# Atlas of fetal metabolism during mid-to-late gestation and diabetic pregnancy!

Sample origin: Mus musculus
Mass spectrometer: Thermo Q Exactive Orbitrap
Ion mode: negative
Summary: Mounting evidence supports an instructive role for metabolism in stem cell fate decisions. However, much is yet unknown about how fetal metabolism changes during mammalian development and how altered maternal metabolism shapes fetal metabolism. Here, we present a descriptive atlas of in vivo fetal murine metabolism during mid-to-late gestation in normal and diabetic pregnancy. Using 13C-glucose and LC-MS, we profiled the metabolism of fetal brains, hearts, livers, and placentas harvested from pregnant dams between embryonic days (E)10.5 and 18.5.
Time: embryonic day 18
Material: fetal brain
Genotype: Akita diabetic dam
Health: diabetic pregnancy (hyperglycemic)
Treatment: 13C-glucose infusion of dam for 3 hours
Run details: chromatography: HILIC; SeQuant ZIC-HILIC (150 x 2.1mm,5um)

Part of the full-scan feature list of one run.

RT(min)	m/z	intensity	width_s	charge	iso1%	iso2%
7.06	222.046	9.3e4	19	-	-	-
7.06	134.044	7.6e4	19	-	-	-
7.06	140.070	7.4e4	110	-	-	-
7.06	177.039	7.0e4	21	-	-	-
7.06	221.066	6.9e4	18	-	-	-
7.06	201.070	6.5e4	25	-	-	-
7.06	215.066	5.8e4	25	-	-	-
7.06	88.003	5.6e4	40	-	-	-
7.06	312.120	5.4e4	12	-	-	-
7.06	316.116	5.3e4	15	-	-	-
7.06	217.118	5.3e4	12	-	-	-
7.06	397.115	5.0e4	15	-	-	-
7.06	388.123	4.6e4	18	-	-	-
7.06	195.039	4.3e4	16	-	-	-
7.06	369.067	3.6e4	15	-	-	-
7.11	292.066	2.3e5	34	-	-	-
7.11	389.120	2.1e5	18	-	-	-
7.11	190.031	2.0e5	22	-	-	-
7.11	282.065	2.0e5	24	-	-	-
7.11	282.051	1.9e5	15	-	-	-
7.11	226.048	1.8e5	18	-	-	-
7.11	436.158	1.7e5	21	1	21	-
7.11	242.051	1.7e5	27	-	-	-
7.11	433.145	1.5e5	18	-	-	-
7.11	299.101	1.1e5	18	-	-	-
7.11	426.129	1.1e5	21	-	-	-
7.11	195.081	1.0e5	21	-	-	-
7.11	310.114	9.5e4	15	-	-	-
7.11	195.057	9.2e4	22	-	-	-
7.11	359.119	8.3e4	30	-	-	-
7.11	381.134	7.4e4	21	-	-	-
7.11	302.100	7.4e4	15	-	-	-
7.11	288.085	7.0e4	18	-	-	-
7.11	365.139	6.2e4	15	-	-	-
7.11	442.178	6.1e4	15	-	-	-
7.11	125.000	5.9e4	18	-	-	-
7.11	120.037	5.4e4	46	-	-	-
7.11	305.103	3.3e4	15	-	-	-
7.11	432.150	3.2e4	15	-	-	-
7.16	103.998	1.9e5	223	-	-	-
7.16	372.130	1.6e5	18	-	-	-
7.16	231.098	1.6e5	24	-	-	-
7.16	195.122	1.5e5	27	-	-	-
7.16	334.081	1.3e5	15	-	-	-
7.16	407.079	1.1e5	21	-	-	-
7.16	306.086	1.1e5	15	-	-	-
7.16	116.927	9.5e4	12	-	-	-
7.16	318.245	7.9e4	18	-	-	-
7.16	152.995	7.9e4	15	-	-	-
7.16	248.071	6.9e4	25	-	-	-
7.16	353.089	6.1e4	12	-	-	-
7.16	385.088	5.0e4	18	-	-	-
7.21	366.108	2.1e5	18	-	-	-
7.21	379.145	1.4e5	15	-	-	-
7.21	637.194	1.3e5	15	-	-	-
7.21	183.028	1.3e5	113	-	-	-
7.21	370.114	1.1e5	12	-	-	-
7.21	279.076	9.1e4	15	-	-	-
7.26	309.086	1.5e5	18	-	-	-
7.26	152.043	1.2e5	27	-	-	-
7.26	182.988	1.0e5	43	-	-	-
7.26	312.086	1.0e5	15	-	-	-
7.26	182.065	9.6e4	39	-	-	-
7.26	254.033	9.3e4	33	-	-	-
7.26	93.971	9.1e4	12	-	-	-
7.26	314.018	8.6e4	24	-	-	-
7.26	168.042	7.5e4	24	-	-	-
7.26	89.035	7.0e4	12	-	-	-
7.26	341.149	6.2e4	33	-	-	-
7.26	184.072	6.0e4	30	-	-	-
7.26	436.112	3.7e4	12	-	-	-
7.31	249.126	2.4e5	27	-	-	-
7.31	105.036	1.9e5	39	-	-	-
7.31	749.080	1.7e5	27	-	-	-
7.31	886.203	1.6e5	21	-	-	-
7.31	313.135	1.5e5	27	-	-	-
7.31	432.128	1.2e5	27	-	-	-
7.31	106.979	1.2e5	24	-	-	-
7.31	392.200	1.1e5	15	-	-	-
7.31	334.044	1.1e5	30	-	-	-
7.31	81.951	1.0e5	21	-	-	-
7.31	892.258	8.7e4	15	-	-	-
7.31	128.006	8.0e4	24	-	-	-
7.31	95.012	8.0e4	27	-	-	-
7.31	376.031	6.2e4	12	-	-	-
7.31	315.141	5.9e4	15	-	-	-
7.31	333.060	5.7e4	15	-	-	-
7.36	325.125	2.4e5	24	1	25	-
7.36	335.094	2.2e5	33	-	-	-
7.36	131.034	2.1e5	46	-	-	-
7.36	307.114	2.1e5	30	-	-	-
7.36	761.189	2.0e5	18	-	-	-
7.36	112.987	2.0e5	12	-	-	-
7.36	130.066	1.7e5	21	-	-	-
7.36	880.148	1.6e5	27	-	-	-
7.36	368.097	1.3e5	18	-	-	-
7.36	149.985	1.1e5	21	-	-	-
7.36	253.013	7.7e4	12	-	-	-
7.36	136.050	7.1e4	36	-	-	-
7.36	145.049	6.8e4	51	-	-	-
7.36	166.021	4.6e4	191	-	-	-
7.41	167.996	2.3e5	21	-	-	-
7.41	123.047	2.0e5	39	-	-	-
7.41	74.022	1.8e5	33	-	-	-
7.41	228.080	1.7e5	21	-	-	-
7.41	337.088	1.6e5	24	-	-	-
7.41	248.975	1.3e5	15	-	-	-
7.41	353.095	1.3e5	15	-	-	-
7.41	793.170	1.2e5	18	-	-	-
7.41	236.004	1.1e5	33	-	-	-
7.41	276.131	1.0e5	21	-	-	-
7.41	874.093	1.0e5	18	-	-	-
7.41	319.078	1.0e5	18	-	-	-
7.41	102.026	9.7e4	45	-	-	-
7.41	91.030	9.3e4	39	-	-	-
7.41	300.095	9.3e4	18	-	-	-
7.41	130.013	8.8e4	55	-	-	-
7.41	80.964	8.8e4	51	-	-	-
7.41	299.901	8.2e4	21	-	-	-
7.41	366.085	7.4e4	24	-	-	-
7.41	173.955	7.0e4	33	-	-	-
7.41	300.174	6.9e4	21	-	-	-
7.41	321.105	6.7e4	27	-	-	-
7.41	721.099	6.6e4	18	-	-	-
7.41	88.043	5.9e4	15	-	-	-
7.41	89.036	5.7e4	12	-	-	-
7.41	249.076	5.3e4	15	-	-	-
7.46	163.999	2.4e5	33	-	-	-
7.46	145.106	2.3e5	27	-	-	-
7.46	145.043	2.1e5	9	-	-	-
7.46	596.084	1.9e5	18	-	-	-
7.46	167.065	1.7e5	39	-	-	-
7.46	425.053	1.6e5	18	-	-	-
7.46	556.123	1.3e5	15	-	-	-
7.46	912.129	8.6e4	21	-	-	-
7.46	116.034	8.2e4	36	-	-	-
7.46	331.145	7.0e4	21	-	-	-
7.51	108.011	2.4e5	21	-	-	-
7.51	278.033	1.4e5	39	-	-	-
7.51	365.135	1.2e5	18	-	-	-
7.51	121.039	1.2e5	28	-	-	-
7.51	382.062	1.0e5	28	-	-	-
7.51	183.030	9.3e4	21	-	-	-
7.51	470.060	9.2e4	24	-	-	-
7.51	73.568	8.9e4	18	-	-	-
7.51	125.034	8.2e4	21	-	-	-
7.51	254.697	6.3e4	15	-	-	-
7.51	292.058	5.9e4	27	-	-	-
7.51	808.170	5.8e4	12	-	-	-
7.51	207.989	5.7e4	30	-	-	-
7.57	145.015	2.4e5	12	-	-	-
7.57	382.550	2.3e5	15	-	-	-
7.57	175.011	2.3e5	28	-	-	-
7.57	175.005	1.9e5	18	-	-	-
7.57	146.058	1.7e5	24	-	-	-
7.57	376.100	1.6e5	21	1	33	-
7.57	149.074	1.5e5	21	-	-	-
7.57	83.012	1.1e5	64	-	-	-
7.57	253.002	1.1e5	36	-	-	-
7.57	182.990	1.1e5	129	-	-	-
7.57	766.106	9.7e4	15	-	-	-
7.57	173.990	7.0e4	33	-	-	-
7.57	341.051	6.8e4	21	-	-	-
7.57	85.999	5.9e4	18	-	-	-
7.57	145.036	5.9e4	18	-	-	-
7.57	299.979	5.6e4	15	-	-	-
7.57	270.065	5.1e4	12	-	-	-
7.57	131.061	4.7e4	12	-	-	-
7.62	175.039	2.0e5	24	-	-	-
7.62	175.008	1.8e5	30	-	-	-
7.62	145.067	1.2e5	18	-	-	-
7.62	350.981	1.0e5	15	-	-	-
7.62	167.043	8.2e4	21	-	-	-
7.62	278.998	8.0e4	30	-	-	-
7.62	201.020	7.1e4	21	-	-	-
7.62	221.076	5.9e4	21	-	-	-
7.62	111.019	5.7e4	21	-	-	-
7.62	382.121	5.4e4	12	-	-	-
7.62	87.764	3.6e4	12	-	-	-
7.67	471.104	1.8e5	18	-	-	-
7.67	378.072	1.3e5	27	-	-	-
7.67	350.881	1.1e5	21	-	-	-
7.67	236.077	8.4e4	24	-	-	-
7.67	266.088	7.5e4	21	-	-	-
7.67	302.099	5.6e4	21	-	-	-
7.72	175.053	2.0e5	15	-	-	-
7.72	556.104	1.0e5	12	-	-	-
7.72	145.083	1.0e5	21	-	-	-
7.72	394.098	7.3e4	12	-	-	-
7.77	339.063	2.3e5	15	-	-	-
7.77	401.056	2.0e5	36	-	-	-
7.77	482.108	1.8e5	18	1	43	-
7.77	393.048	1.6e5	24	-	-	-
7.77	417.094	1.5e5	21	-	-	-
7.77	264.109	1.4e5	21	-	-	-
7.77	444.171	1.2e5	21	-	-	-
7.77	238.020	1.2e5	30	-	-	-
7.77	263.009	8.4e4	18	-	-	-
7.77	293.099	6.0e4	36	-	-	-
7.77	190.948	3.8e4	15	-	-	-
7.77	281.267	3.3e4	42	-	-	-
7.82	146.022	1.4e5	24	-	-	-
7.82	286.189	1.1e5	24	-	-	-
7.82	272.088	1.0e5	18	-	-	-
7.82	355.078	1.0e5	12	-	-	-
7.82	481.100	9.0e4	12	-	-	-
7.82	613.159	7.9e4	12	-	-	-
7.82	341.108	7.9e4	58	-	-	-
7.82	176.021	7.8e4	12	-	-	-
7.82	328.058	7.1e4	18	-	-	-
7.82	478.086	6.9e4	15	-	-	-
7.82	265.020	5.8e4	24	-	-	-
7.82	130.999	5.8e4	12	-	-	-
7.82	384.049	5.0e4	27	-	-	-
7.82	84.044	4.8e4	15	-	-	-
7.82	271.060	4.6e4	15	-	-	-
7.82	191.047	4.4e4	15	-	-	-
7.82	76.519	4.1e4	24	-	-	-
7.82	191.088	3.5e4	18	-	-	-
7.87	521.131	1.9e5	17	1	38	-
7.87	165.058	1.8e5	17	-	-	-
7.87	323.080	1.6e5	15	-	-	-
7.87	306.216	1.3e5	17	-	-	-
7.87	214.081	1.2e5	15	-	-	-
7.87	324.084	1.2e5	12	-	-	-
7.87	99.044	9.5e4	17	-	-	-
7.87	105.065	9.4e4	24	-	-	-
7.87	214.012	8.5e4	21	-	-	-
7.87	320.063	7.8e4	63	-	-	-
7.87	204.051	7.7e4	11	-	-	-
7.87	579.147	7.0e4	12	-	-	-
7.87	406.075	6.3e4	12	-	-	-
7.87	328.128	6.2e4	12	-	-	-
7.87	573.126	6.2e4	15	-	-	-
7.87	501.115	6.0e4	18	-	-	-
7.87	290.062	4.9e4	15	-	-	-
7.87	184.988	4.5e4	73	-	-	-
7.87	308.042	4.1e4	18	-	-	-
7.87	129.539	3.9e4	12	-	-	-
7.87	140.070	3.6e4	46	-	-	-
7.87	71.515	3.5e4	15	-	-	-
7.87	128.071	2.5e4	36	-	-	-
7.91	146.038	2.4e5	15	-	-	-
7.91	286.010	1.2e5	15	-	-	-
7.91	286.116	1.1e5	24	-	-	-
7.91	96.993	1.1e5	15	-	-	-
7.91	96.978	1.0e5	21	-	-	-
7.91	306.138	1.0e5	21	-	-	-
7.91	182.954	7.7e4	30	-	-	-
7.91	147.000	6.8e4	21	-	-	-
7.91	102.044	5.8e4	21	-	-	-
7.91	429.104	5.7e4	11	-	-	-
7.91	94.991	2.8e4	30	-	-	-
7.96	95.960	1.9e5	21	-	-	-
7.96	96.958	1.7e5	15	-	-	-
7.96	244.019	1.6e5	24	-	-	-
7.96	475.145	1.5e5	18	-	-	-
7.96	244.102	1.5e5	27	-	-	-
7.96	228.063	1.4e5	21	-	-	-
7.96	168.027	1.3e5	24	-	-	-
7.96	244.046	1.2e5	18	-	-	-
7.96	214.015	1.2e5	21	-	-	-
7.96	154.026	1.1e5	24	-	-	-
7.96	244.069	1.0e5	18	-	-	-
7.96	148.099	1.0e5	18	-	-	-
7.96	361.101	1.0e5	15	-	-	-
7.96	250.093	6.8e4	15	-	-	-
7.96	247.093	6.8e4	24	-	-	-
7.96	423.029	4.8e4	21	-	-	-
7.96	182.031	4.8e4	12	-	-	-
7.96	173.991	4.7e4	30	-	-	-
7.96	102.067	3.7e4	18	-	-	-
7.96	236.030	3.5e4	21	-	-	-
7.96	215.045	3.4e4	18	-	-	-
7.96	218.030	3.3e4	17	-	-	-
8.01	146.051	2.1e5	15	-	-	-
8.01	174.023	1.5e5	22	-	-	-
8.01	365.124	1.5e5	18	-	-	-
8.01	182.936	1.3e5	85	-	-	-
8.01	96.971	8.8e4	12	-	-	-
8.01	294.051	8.2e4	12	-	-	-
8.01	226.048	7.7e4	18	-	-	-
8.01	308.062	6.6e4	12	-	-	-
8.01	146.071	6.0e4	12	-	-	-
8.01	96.971	5.5e4	15	-	-	-
8.01	245.056	5.4e4	15	-	-	-
8.01	242.079	4.4e4	21	-	-	-
8.01	285.936	4.2e4	15	-	-	-
8.01	548.189	4.0e4	15	-	-	-
8.06	135.039	2.1e5	12	-	-	-
8.06	174.074	1.5e5	18	-	-	-
8.06	96.958	1.1e5	18	-	-	-
8.06	96.965	5.5e4	27	-	-	-
8.06	72.008	5.1e4	33	-	-	-
8.06	296.082	4.7e4	13	-	-	-
8.06	687.225	4.3e4	12	-	-	-
8.06	170.033	4.3e4	18	-	-	-
8.06	169.030	4.2e4	24	-	-	-
8.06	284.267	4.0e4	147	-	-	-
8.06	468.128	3.3e4	37	-	-	-
8.11	334.125	2.2e5	18	-	-	-
8.11	178.053	1.3e5	25	-	-	-
8.11	146.052	1.2e5	21	-	-	-
8.11	343.090	1.2e5	21	-	-	-
8.11	397.129	1.1e5	28	-	-	-
8.11	132.012	1.1e5	15	-	-	-
8.11	96.942	1.0e5	27	-	-	-
8.11	243.956	9.5e4	27	-	-	-
8.11	382.100	8.2e4	15	-	-	-
8.11	267.072	7.4e4	21	-	-	-
8.11	148.043	6.8e4	33	-	-	-
8.11	116.045	5.8e4	19	-	-	-
8.11	357.154	5.3e4	16	-	-	-
8.11	180.951	5.1e4	25	-	-	-
8.11	572.161	5.1e4	15	-	-	-
8.11	389.096	4.7e4	15	-	-	-
8.11	132.033	4.3e4	19	-	-	-
8.11	238.108	3.8e4	71	-	-	-
8.11	299.055	3.5e4	16	-	-	-
8.11	182.929	3.0e4	80	-	-	-
8.11	70.028	2.3e4	16	-	-	-
8.16	174.059	1.9e5	16	-	-	-
8.16	315.095	1.7e5	19	1	28	-
8.16	532.153	1.5e5	12	-	-	-
8.16	131.988	1.3e5	22	-	-	-
8.16	283.098	9.3e4	22	-	-	-
8.16	132.023	7.4e4	12	-	-	-
8.16	115.022	6.8e4	22	-	-	-
8.16	490.143	6.7e4	27	-	-	-
8.16	482.120	5.8e4	12	-	-	-
8.16	343.075	4.5e4	12	-	-	-
8.16	89.042	4.1e4	19	-	-	-
8.16	385.128	4.0e4	12	-	-	-
8.16	379.088	2.9e4	16	-	-	-
8.16	134.030	2.3e4	16	-	-	-
8.22	196.021	1.3e5	19	-	-	-
8.22	371.070	1.1e5	12	-	-	-
8.22	329.060	9.6e4	16	1	25	-
8.22	304.078	4.4e4	19	-	-	-
8.22	475.096	4.0e4	13	-	-	-
8.22	217.082	3.9e4	12	-	-	-
8.22	142.050	3.3e4	56	-	-	-
8.22	254.248	2.1e4	50	-	-	-
8.22	114.957	1.8e4	25	-	-	-
8.27	662.147	2.1e5	16	1	25	-
8.27	132.069	1.4e5	16	-	-	-
8.27	154.011	8.4e4	19	-	-	-
8.27	634.152	7.1e4	13	1	47	-
8.27	131.990	7.1e4	16	-	-	-
8.27	190.991	6.2e4	36	-	-	-
8.27	354.072	4.4e4	16	-	-	-
8.27	185.026	4.1e4	72	-	-	-
8.27	191.049	4.0e4	19	-	-	-
8.27	132.008	3.2e4	13	-	-	-
8.27	133.026	3.2e4	16	-	-	-
8.27	243.098	2.5e4	12	-	-	-
8.32	304.044	2.1e5	16	1	31	25
8.32	549.099	2.0e5	22	1	23	-
8.32	620.136	1.9e5	16	1	34	-
8.32	558.063	9.9e4	22	-	-	-
8.32	670.165	9.2e4	19	1	19	-
8.32	182.971	6.8e4	98	-	-	-
8.32	162.040	5.9e4	25	-	-	-
8.32	147.009	4.1e4	12	-	-	-
8.32	308.098	4.1e4	16	-	-	-
8.32	416.026	3.9e4	12	-	-	-
8.32	274.104	2.9e4	19	-	-	-
8.32	612.113	2.7e4	12	-	-	-
8.37	280.103	2.4e5	22	-	-	-
8.37	273.038	2.1e5	35	-	-	-
8.37	349.064	1.3e5	16	-	-	-
8.37	343.019	1.3e5	16	-	-	-
8.37	162.022	1.0e5	22	-	-	-
8.37	206.012	1.0e5	22	-	-	-
8.37	659.113	9.9e4	16	-	-	-
8.37	190.948	7.1e4	22	-	-	-
8.37	975.206	6.9e4	12	-	-	-
8.37	571.081	6.6e4	19	-	-	-
8.37	248.983	5.7e4	16	-	-	-
8.37	192.987	5.6e4	16	-	-	-
8.37	146.980	5.2e4	41	-	-	-
8.37	307.054	5.1e4	16	-	-	-
8.37	191.028	5.0e4	28	-	-	-
8.37	530.105	4.4e4	16	-	-	-
8.37	509.080	3.9e4	16	-	-	-
8.37	218.030	3.7e4	16	-	-	-
8.37	679.125	3.6e4	12	-	-	-
8.37	130.997	3.5e4	47	-	-	-
8.37	194.012	3.3e4	16	-	-	-
8.37	208.046	2.8e4	41	-	-	-
8.37	102.063	2.0e4	38	-	-	-
8.37	91.049	1.8e4	28	-	-	-
8.42	429.057	1.9e5	19	-	-	-
8.42	366.043	1.8e5	16	-	-	-
8.42	409.042	5.3e4	22	-	-	-
8.42	171.065	4.8e4	61	-	-	-
8.42	80.964	4.8e4	41	-	-	-
8.42	346.030	4.6e4	12	-	-	-
8.42	172.957	3.9e4	47	-	-	-
8.42	498.076	3.4e4	12	-	-	-
